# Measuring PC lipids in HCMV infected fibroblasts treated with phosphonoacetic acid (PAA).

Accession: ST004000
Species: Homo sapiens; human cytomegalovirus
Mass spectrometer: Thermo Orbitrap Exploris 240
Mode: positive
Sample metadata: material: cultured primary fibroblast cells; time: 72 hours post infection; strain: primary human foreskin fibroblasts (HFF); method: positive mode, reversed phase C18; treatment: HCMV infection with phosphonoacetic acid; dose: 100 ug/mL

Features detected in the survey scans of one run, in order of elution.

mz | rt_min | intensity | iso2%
354.2697 | 26.98 | 1.0e5 | -
702.8633 | 26.98 | 9.2e4 | -
431.2376 | 26.98 | 8.7e4 | -
628.1944 | 26.99 | 1.9e5 | -
681.4941 | 26.99 | 1.5e5 | -
274.2740 | 26.99 | 9.8e4 | -
554.4623 | 26.99 | 9.5e4 | -
225.2092 | 26.99 | 8.8e4 | -
249.1850 | 26.99 | 8.1e4 | -
481.3982 | 26.99 | 7.3e4 | -
278.2454 | 27.01 | 7.6e5 | -
452.3944 | 27.01 | 2.2e5 | -
907.2603 | 27.01 | 1.1e5 | -
510.4360 | 27.01 | 9.6e4 | -
239.2248 | 27.01 | 7.3e4 | -
353.2661 | 27.02 | 3.0e5 | -
593.4418 | 27.02 | 1.1e5 | -
687.2011 | 27.02 | 1.1e5 | -
788.6109 | 27.02 | 9.3e4 | -
422.3031 | 27.02 | 8.2e4 | -
201.2043 | 27.02 | 7.2e4 | -
511.5196 | 27.04 | 2.1e5 | -
539.5508 | 27.04 | 1.5e5 | -
598.4885 | 27.04 | 1.1e5 | -
497.3812 | 27.04 | 1.0e5 | -
790.5594 | 27.04 | 9.2e4 | -
592.4569 | 27.04 | 8.6e4 | -
445.1200 | 27.04 | 8.3e4 | -
443.4207 | 27.06 | 4.3e5 | -
385.3506 | 27.06 | 1.8e5 | -
313.2736 | 27.06 | 1.6e5 | -
566.8881 | 27.06 | 1.2e5 | -
760.5843 | 27.06 | 1.2e5 | -
564.4256 | 27.06 | 1.2e5 | -
457.4361 | 27.07 | 3.1e5 | -
343.3681 | 27.07 | 6.4e4 | -
485.4674 | 27.09 | 6.3e5 | -
294.9388 | 27.09 | 1.9e5 | -
321.3152 | 27.09 | 1.2e5 | -
210.1854 | 27.09 | 6.5e4 | -
471.4518 | 27.10 | 5.3e5 | -
878.5778 | 27.10 | 2.0e5 | -
428.3842 | 27.10 | 9.7e4 | -
384.3472 | 27.12 | 6.2e5 | -
406.3291 | 27.12 | 4.2e5 | -
230.2115 | 27.12 | 9.6e4 | -
546.4150 | 27.12 | 7.4e4 | -
225.1961 | 27.14 | 5.3e5 | -
283.2630 | 27.14 | 3.2e5 | -
750.5583 | 27.14 | 1.8e5 | -
307.2802 | 27.14 | 1.5e5 | -
345.2997 | 27.14 | 1.3e5 | -
367.2818 | 27.14 | 9.9e4 | -
702.2134 | 27.15 | 2.5e5 | -
270.2791 | 27.15 | 1.2e5 | -
702.8626 | 27.17 | 1.2e5 | -
282.2216 | 27.18 | 3.9e5 | -
483.3469 | 27.18 | 2.8e5 | -
699.2556 | 27.18 | 1.2e5 | -
385.4153 | 27.20 | 1.4e5 | -
306.2767 | 27.22 | 5.8e5 | -
686.2014 | 27.22 | 2.0e5 | -
423.3260 | 27.22 | 1.8e5 | -
359.3156 | 27.22 | 1.4e5 | -
279.0933 | 27.22 | 1.3e5 | -
381.2977 | 27.23 | 4.4e5 | -
765.5774 | 27.23 | 1.4e5 | -
906.5724 | 27.25 | 3.8e5 | -
367.3763 | 27.25 | 1.1e5 | -
363.2527 | 27.26 | 2.0e5 | -
696.5535 | 27.26 | 1.9e5 | -
567.5823 | 27.26 | 1.4e5 | -
833.2417 | 27.28 | 2.9e5 | -
439.4620 | 27.28 | 2.8e5 | -
214.2166 | 27.33 | 2.7e5 | -
202.1801 | 27.33 | 2.3e5 | -
564.4254 | 27.33 | 2.0e5 | -
422.3264 | 27.34 | 3.4e5 | -
832.2397 | 27.39 | 3.7e5 | -
610.1834 | 27.39 | 2.6e5 | -
532.4355 | 27.41 | 3.3e5 | -
495.4138 | 27.42 | 5.5e5 | -
453.3665 | 27.44 | 3.0e5 | -
425.4462 | 27.44 | 2.9e5 | -
296.2154 | 27.46 | 5.9e5 | -
372.3188 | 27.46 | 5.1e5 | -
783.5739 | 27.46 | 4.1e5 | -
262.1518 | 27.47 | 4.8e5 | -
310.2312 | 27.47 | 4.7e5 | -
430.3889 | 27.47 | 4.6e5 | -
546.4146 | 27.47 | 4.1e5 | -
444.4048 | 27.47 | 2.7e5 | -
458.4203 | 27.49 | 3.7e5 | -
564.4256 | 27.49 | 3.6e5 | -
544.4359 | 27.49 | 3.0e5 | -
436.3421 | 27.50 | 6.9e5 | -
549.2406 | 27.50 | 4.1e5 | -
212.2009 | 27.50 | 3.9e5 | -
550.4097 | 27.50 | 3.8e5 | -
200.2010 | 27.52 | 5.1e5 | -
532.3993 | 27.52 | 3.9e5 | -
472.4360 | 27.54 | 5.1e5 | -
578.4411 | 27.54 | 3.4e5 | -
226.2165 | 27.54 | 2.5e5 | -
209.2012 | 27.55 | 8.0e5 | -
312.3261 | 27.55 | 5.4e5 | -
934.6398 | 27.57 | 4.1e5 | -
506.4200 | 27.60 | 2.3e5 | -
439.4621 | 27.60 | 1.9e5 | -
549.3891 | 27.60 | 1.5e5 | -
526.4307 | 27.60 | 8.2e4 | -
219.1743 | 27.62 | 2.1e5 | -
397.4151 | 27.62 | 1.4e5 | -
206.1904 | 27.62 | 9.9e4 | -
614.4822 | 27.62 | 7.8e4 | -
562.4019 | 27.63 | 2.2e5 | -
425.4464 | 27.63 | 1.7e5 | -
624.8477 | 27.63 | 9.6e4 | -
306.2768 | 27.63 | 9.0e4 | -
467.3821 | 27.63 | 7.5e4 | -
1170.7429 | 27.65 | 2.0e5 | -
556.2546 | 27.66 | 2.0e5 | -
303.2254 | 27.66 | 1.8e5 | -
790.5587 | 27.66 | 9.9e4 | -
430.9136 | 27.68 | 3.1e5 | -
362.9262 | 27.68 | 1.8e5 | -
468.4966 | 27.68 | 1.3e5 | -
352.8975 | 27.68 | 1.2e5 | -
702.8629 | 27.68 | 1.0e5 | -
248.0255 | 27.68 | 7.8e4 | -
453.4779 | 27.70 | 3.4e5 | -
317.2410 | 27.70 | 2.6e5 | -
294.9387 | 27.70 | 1.8e5 | -
256.0461 | 27.70 | 1.7e5 | -
297.2189 | 27.70 | 1.2e5 | -
507.4234 | 27.70 | 9.4e4 | -
640.2977 | 27.70 | 8.4e4 | -
338.2843 | 27.71 | 5.0e5 | -
367.2632 | 27.71 | 1.9e5 | -
289.2098 | 27.71 | 1.2e5 | -
228.2321 | 27.71 | 1.2e5 | -
663.4532 | 27.71 | 1.1e5 | -
467.4935 | 27.73 | 3.8e5 | -
419.3157 | 27.73 | 3.0e5 | -
441.2977 | 27.73 | 1.2e5 | -
282.2215 | 27.73 | 1.0e5 | -
274.2740 | 27.73 | 8.3e4 | -
258.1800 | 27.73 | 6.4e4 | -
520.4359 | 27.74 | 2.1e5 | -
214.2165 | 27.74 | 1.4e5 | -
424.3295 | 27.74 | 7.7e4 | -
424.8968 | 27.76 | 1.8e5 | -
628.8586 | 27.76 | 8.8e4 | -
497.3813 | 27.76 | 7.5e4 | -
482.4048 | 27.76 | 7.4e4 | -
696.8462 | 27.78 | 8.6e4 | -
498.9007 | 27.79 | 8.7e4 | -
962.6347 | 27.81 | 4.7e5 | 17
423.3257 | 27.81 | 1.9e5 | -
1004.6817 | 27.81 | 8.4e4 | -
1046.7298 | 27.81 | 7.6e4 | -
379.0138 | 27.82 | 3.8e5 | -
393.0659 | 27.82 | 1.4e5 | -
295.9565 | 27.82 | 6.6e4 | -
467.8368 | 27.87 | 1.5e5 | -
481.8893 | 27.87 | 1.3e5 | -
463.4258 | 27.87 | 1.2e5 | -
379.0137 | 28.05 | 1.6e5 | -
393.0658 | 28.05 | 9.8e4 | -
350.9824 | 28.05 | 9.5e4 | -
467.8370 | 28.05 | 8.9e4 | -
481.8894 | 28.05 | 7.8e4 | -
513.8426 | 28.31 | 1.9e5 | -
485.8113 | 28.31 | 7.5e4 | -
467.8370 | 28.31 | 7.2e4 | -
513.8425 | 28.47 | 8.8e4 | -
467.8367 | 28.47 | 8.3e4 | -
485.8114 | 28.47 | 6.9e4 | -
513.8425 | 28.88 | 1.3e5 | -
485.8111 | 28.88 | 8.9e4 | -
467.8368 | 28.88 | 8.2e4 | -
471.7957 | 28.88 | 6.6e4 | -
485.8113 | 29.09 | 2.1e5 | -
467.8369 | 29.09 | 1.6e5 | -
453.7848 | 29.09 | 1.1e5 | -
470.8116 | 29.09 | 9.4e4 | -
439.8059 | 29.09 | 8.6e4 | -
467.8369 | 29.26 | 1.2e5 | -
453.8577 | 29.26 | 6.6e4 | -
481.8890 | 29.26 | 6.0e4 | -
663.4539 | 29.37 | 6.3e4 | -
483.8160 | 29.47 | 5.4e5 | -
503.8219 | 29.47 | 5.4e5 | -
531.8532 | 29.47 | 5.3e5 | -
363.7897 | 29.47 | 4.4e5 | -
350.9824 | 29.47 | 4.4e5 | -
570.7126 | 29.47 | 4.3e5 | -
425.8266 | 29.47 | 4.2e5 | -
469.8005 | 29.47 | 3.9e5 | -
465.8418 | 29.47 | 3.8e5 | -
